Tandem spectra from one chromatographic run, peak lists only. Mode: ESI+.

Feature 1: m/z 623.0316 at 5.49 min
[623.032]=1.00
[540.006]=1.00
[477.989]=0.40
[558.017]=0.35
[475.995]=0.21
[393.969]=0.20
[455.985]=0.18
[413.979]=0.15
[331.953]=0.12
[415.973]=0.12
[541.008]=0.09
[353.955]=0.07
[351.962]=0.07
[457.985]=0.06

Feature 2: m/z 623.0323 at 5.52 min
[540.006]=1.00
[623.033]=0.98
[477.991]=0.41
[558.017]=0.40
[393.971]=0.24
[475.994]=0.23
[455.987]=0.23
[413.977]=0.16
[415.972]=0.15
[331.952]=0.11
[541.008]=0.11
[351.960]=0.08
[457.981]=0.07
[289.942]=0.06

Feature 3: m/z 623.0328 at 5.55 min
[540.006]=1.00
[623.032]=0.94
[558.016]=0.36
[477.990]=0.33
[393.971]=0.20
[475.993]=0.18
[455.986]=0.18
[413.977]=0.14
[415.973]=0.11
[331.956]=0.09
[457.983]=0.08
[541.008]=0.08
[351.958]=0.06
[287.949]=0.05

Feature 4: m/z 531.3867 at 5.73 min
[531.388]=1.00
[363.173]=0.14
[107.965]=0.11
[307.113]=0.05
[251.044]=0.04
[192.942]=0.04
[283.263]=0.03

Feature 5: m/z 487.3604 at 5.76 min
[487.361]=1.00
[485.111]=0.25
[107.968]=0.04
[251.055]=0.04

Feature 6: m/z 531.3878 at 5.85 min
[531.387]=1.00
[107.967]=0.23
[363.171]=0.18
[277.924]=0.05

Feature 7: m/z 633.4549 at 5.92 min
[633.453]=1.00
[107.967]=0.11
[353.265]=0.11
[304.261]=0.05

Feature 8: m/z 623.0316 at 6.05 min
[540.007]=1.00
[623.032]=0.94
[477.989]=0.40
[558.016]=0.32
[475.994]=0.21
[455.988]=0.19
[393.971]=0.18
[415.971]=0.17
[413.977]=0.15
[331.954]=0.11
[541.008]=0.11
[289.943]=0.10
[351.961]=0.08
[353.953]=0.05

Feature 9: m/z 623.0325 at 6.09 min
[623.032]=1.00
[540.005]=0.97
[477.988]=0.41
[558.014]=0.35
[455.987]=0.20
[475.993]=0.17
[393.971]=0.16
[413.975]=0.14
[415.971]=0.14
[541.009]=0.09
[457.986]=0.08
[331.952]=0.08
[351.961]=0.07
[353.954]=0.07

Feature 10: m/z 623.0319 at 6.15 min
[623.032]=1.00
[540.006]=0.83
[558.016]=0.36
[477.990]=0.28
[455.987]=0.19
[475.993]=0.18
[393.971]=0.17
[413.979]=0.12
[415.974]=0.11
[541.011]=0.10
[351.959]=0.07
[457.983]=0.05
[331.953]=0.05
[287.949]=0.05

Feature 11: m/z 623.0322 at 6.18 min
[623.033]=1.00
[540.005]=0.93
[477.989]=0.40
[558.016]=0.34
[475.994]=0.26
[393.971]=0.22
[455.986]=0.17
[413.975]=0.13
[331.954]=0.12
[415.973]=0.12
[351.960]=0.10
[541.011]=0.09
[457.988]=0.07
[289.943]=0.07

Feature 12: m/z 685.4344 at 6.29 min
[685.437]=1.00
[622.027]=0.17
[623.028]=0.05

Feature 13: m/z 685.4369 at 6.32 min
[685.435]=1.00
[622.024]=0.16
[519.267]=0.11
[269.868]=0.05
[107.967]=0.05

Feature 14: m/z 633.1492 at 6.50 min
[633.150]=1.00
[223.062]=0.10
[300.060]=0.10
[355.070]=0.10
[301.060]=0.10
[176.067]=0.09
[107.967]=0.09
[357.070]=0.09
[356.071]=0.09
[225.046]=0.08
[269.864]=0.06
[277.919]=0.06
[279.117]=0.05
[410.186]=0.05

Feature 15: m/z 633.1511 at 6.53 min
[633.150]=1.00
[357.069]=0.07
[223.063]=0.06
[302.056]=0.06
[355.070]=0.05
[269.867]=0.05
[285.018]=0.05
[356.068]=0.04
[281.054]=0.04
[224.064]=0.04
[371.099]=0.04
[299.055]=0.04
[361.025]=0.04
[301.055]=0.03

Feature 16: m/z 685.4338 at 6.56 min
[685.436]=1.00
[184.890]=0.03
[104.992]=0.03
[243.134]=0.02
[588.454]=0.02

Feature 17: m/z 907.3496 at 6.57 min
[907.351]=1.00
[247.166]=0.02
[119.086]=0.01
[887.396]=0.01
[827.479]=0.01

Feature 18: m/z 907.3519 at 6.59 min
[907.352]=1.00
[259.173]=0.03
[284.820]=0.02
[124.085]=0.02

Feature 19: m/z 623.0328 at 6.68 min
[623.032]=1.00
[540.006]=0.97
[558.018]=0.37
[477.990]=0.34
[475.992]=0.17
[455.988]=0.16
[393.970]=0.15
[415.972]=0.14
[413.976]=0.11
[541.010]=0.10
[331.954]=0.09
[351.961]=0.08
[559.022]=0.05
[457.982]=0.05

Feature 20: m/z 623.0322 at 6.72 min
[623.031]=1.00
[540.006]=0.79
[477.990]=0.32
[558.016]=0.28
[415.972]=0.15
[475.992]=0.15
[393.970]=0.12
[455.989]=0.12
[413.976]=0.10
[331.954]=0.08
[541.009]=0.08
[351.959]=0.06
[457.983]=0.05
[395.966]=0.04

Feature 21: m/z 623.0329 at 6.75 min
[623.034]=1.00
[540.007]=0.91
[477.990]=0.35
[558.018]=0.30
[393.969]=0.14
[475.992]=0.13
[455.986]=0.12
[415.972]=0.12
[413.976]=0.10
[331.953]=0.10
[541.006]=0.08
[351.961]=0.07
[287.947]=0.05
[457.986]=0.05

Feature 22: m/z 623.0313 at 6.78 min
[623.032]=1.00
[540.007]=0.90
[477.989]=0.36
[558.018]=0.31
[475.995]=0.16
[455.988]=0.15
[393.972]=0.11
[413.978]=0.11
[415.974]=0.08
[541.008]=0.08
[331.951]=0.06
[559.020]=0.05
[291.938]=0.05
[333.950]=0.05

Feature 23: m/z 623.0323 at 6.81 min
[623.032]=1.00
[540.007]=0.77
[477.990]=0.31
[558.016]=0.29
[475.993]=0.14
[455.988]=0.13
[415.974]=0.12
[413.976]=0.12
[393.973]=0.11
[541.011]=0.09
[351.959]=0.07
[289.943]=0.06
[331.954]=0.05
[353.957]=0.05

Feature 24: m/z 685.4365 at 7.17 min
[685.436]=1.00
[184.889]=0.01
[284.813]=0.01
[107.966]=0.01
[683.424]=0.01
[209.077]=0.01
[520.267]=0.01
[269.874]=0.01
[176.065]=0.01
[519.262]=0.01
[137.054]=0.01
[565.562]=0.01

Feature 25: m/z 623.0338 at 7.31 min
[623.032]=1.00
[540.006]=0.85
[477.991]=0.35
[558.018]=0.34
[475.993]=0.15
[393.972]=0.15
[455.985]=0.12
[415.975]=0.10
[413.978]=0.09
[457.985]=0.08
[331.951]=0.07
[107.968]=0.05
[602.027]=0.05
[541.014]=0.05

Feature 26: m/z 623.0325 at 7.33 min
[540.005]=1.00
[623.032]=0.98
[477.992]=0.31
[558.018]=0.31
[393.969]=0.17
[475.989]=0.14
[455.988]=0.13
[541.009]=0.12
[415.972]=0.12
[413.973]=0.10
[331.955]=0.07
[353.953]=0.07
[457.985]=0.06
[290.925]=0.06

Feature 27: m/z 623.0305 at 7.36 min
[623.031]=1.00
[540.006]=0.93
[558.015]=0.35
[477.991]=0.32
[475.994]=0.19
[393.967]=0.14
[415.977]=0.13
[455.984]=0.12
[351.960]=0.12
[413.974]=0.10
[541.009]=0.10
[331.956]=0.08
[107.966]=0.07
[291.939]=0.05

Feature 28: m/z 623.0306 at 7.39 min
[623.036]=1.00
[540.005]=0.89
[477.990]=0.32
[558.014]=0.28
[475.994]=0.20
[393.970]=0.18
[415.974]=0.17
[541.005]=0.11
[455.987]=0.09
[331.954]=0.09
[413.977]=0.07
[373.968]=0.06
[457.981]=0.06
[559.023]=0.06

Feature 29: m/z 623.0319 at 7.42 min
[623.034]=1.00
[540.004]=0.86
[477.991]=0.38
[558.019]=0.28
[393.971]=0.17
[475.990]=0.16
[455.987]=0.12
[415.974]=0.11
[541.004]=0.11
[413.982]=0.10
[331.956]=0.08
[107.967]=0.06
[352.938]=0.06
[287.946]=0.05

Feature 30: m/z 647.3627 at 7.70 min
[647.363]=1.00
[609.424]=0.04
[184.888]=0.03
[197.081]=0.02
[608.417]=0.02
[123.043]=0.02
[559.526]=0.02
[211.093]=0.01
[281.142]=0.01
[271.115]=0.01
[196.992]=0.01
[269.869]=0.01
[295.118]=0.01
[587.552]=0.01

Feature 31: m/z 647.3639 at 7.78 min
[647.365]=1.00
[608.422]=0.21
[196.994]=0.13
[609.431]=0.11
[184.890]=0.09
[559.522]=0.08
[644.570]=0.05
[157.999]=0.05
[587.534]=0.05
[585.534]=0.05
[193.087]=0.05
[205.049]=0.04

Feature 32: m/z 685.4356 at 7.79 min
[685.436]=1.00
[647.362]=0.01

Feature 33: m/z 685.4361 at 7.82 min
[685.436]=1.00
[647.363]=0.01

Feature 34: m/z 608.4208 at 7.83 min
[608.419]=1.00
[176.067]=0.04
[605.401]=0.03
[184.889]=0.02
[293.179]=0.02
[162.909]=0.02
[107.966]=0.02
[123.043]=0.02
[196.994]=0.02

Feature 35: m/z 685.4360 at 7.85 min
[685.436]=1.00
[647.364]=0.01

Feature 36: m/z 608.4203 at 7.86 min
[608.420]=1.00
[579.927]=0.04
[176.066]=0.04
[123.042]=0.03
[605.403]=0.03
[606.460]=0.03
[80.950]=0.03
[331.928]=0.03
[520.255]=0.03
[521.284]=0.03

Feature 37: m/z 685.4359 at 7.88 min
[685.435]=1.00
[683.435]=0.01

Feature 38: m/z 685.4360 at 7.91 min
[685.436]=1.00

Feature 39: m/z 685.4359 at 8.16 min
[685.436]=1.00

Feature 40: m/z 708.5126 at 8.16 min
[607.391]=1.00
[551.329]=0.70
[495.265]=0.69
[663.454]=0.64
[608.396]=0.56
[664.456]=0.33
[552.330]=0.27
[496.268]=0.25
[609.400]=0.13
[665.459]=0.10
[196.991]=0.06
[553.341]=0.05
[439.207]=0.05
[363.170]=0.04

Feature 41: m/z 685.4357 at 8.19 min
[685.436]=1.00

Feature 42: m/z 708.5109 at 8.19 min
[551.329]=1.00
[663.457]=0.92
[607.393]=0.86
[495.266]=0.72
[608.397]=0.43
[664.458]=0.38
[552.332]=0.36
[496.267]=0.27
[439.204]=0.14
[665.462]=0.09
[609.400]=0.09
[553.331]=0.07

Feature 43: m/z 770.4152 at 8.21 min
[685.436]=1.00
[686.441]=0.47
[687.444]=0.11

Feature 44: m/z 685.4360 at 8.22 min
[685.436]=1.00

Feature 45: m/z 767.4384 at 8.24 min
[685.436]=1.00
[686.440]=0.40
[102.128]=0.28
[687.439]=0.08

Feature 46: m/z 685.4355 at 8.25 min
[685.436]=1.00

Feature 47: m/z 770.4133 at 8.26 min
[685.436]=1.00
[686.437]=0.50
[687.443]=0.15

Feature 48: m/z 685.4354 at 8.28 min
[685.435]=1.00

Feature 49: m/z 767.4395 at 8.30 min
[685.435]=1.00
[686.439]=0.36
[102.127]=0.27
[687.440]=0.09

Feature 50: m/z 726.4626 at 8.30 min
[685.435]=1.00
[686.439]=0.49
[687.442]=0.12

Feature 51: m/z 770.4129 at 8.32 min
[685.435]=1.00
[686.440]=0.49
[687.442]=0.15

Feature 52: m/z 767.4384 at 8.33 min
[685.435]=1.00
[686.440]=0.41
[102.128]=0.20
[687.442]=0.09

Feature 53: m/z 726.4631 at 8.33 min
[685.436]=1.00
[686.439]=0.49
[687.443]=0.12

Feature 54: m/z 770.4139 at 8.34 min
[685.436]=1.00
[686.439]=0.49
[687.443]=0.11

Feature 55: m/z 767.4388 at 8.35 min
[685.436]=1.00
[686.440]=0.43
[102.127]=0.22
[687.442]=0.09

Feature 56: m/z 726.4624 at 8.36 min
[685.436]=1.00
[686.440]=0.47
[687.442]=0.11

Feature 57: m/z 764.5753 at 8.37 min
[685.436]=1.00
[102.128]=0.38
[686.437]=0.32
[687.443]=0.07

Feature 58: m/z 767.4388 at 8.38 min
[685.436]=1.00
[686.440]=0.42
[102.128]=0.23
[687.443]=0.10

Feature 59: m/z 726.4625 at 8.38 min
[685.435]=1.00
[686.439]=0.47
[687.442]=0.12

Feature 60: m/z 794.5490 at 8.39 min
[607.392]=1.00
[551.328]=0.82
[663.456]=0.78
[664.460]=0.35
[132.101]=0.32
[495.266]=0.31
[608.392]=0.29
[552.332]=0.28
[132.137]=0.28
[496.270]=0.10
[609.400]=0.10
[130.158]=0.09
[86.096]=0.07
[665.458]=0.06

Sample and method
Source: Bacteroides thetaiotaomicron
Acquired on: impact HD
Preparation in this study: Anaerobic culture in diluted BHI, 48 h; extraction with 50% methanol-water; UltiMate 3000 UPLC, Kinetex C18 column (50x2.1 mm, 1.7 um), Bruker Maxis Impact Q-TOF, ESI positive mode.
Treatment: reference chemical compound mix
Extract: methanol-water (1:1)
Medium: diluted BHI
Setting: anaerobic
Strain: VPI-5482
Time: 48 h
Material: bacterial culture
Data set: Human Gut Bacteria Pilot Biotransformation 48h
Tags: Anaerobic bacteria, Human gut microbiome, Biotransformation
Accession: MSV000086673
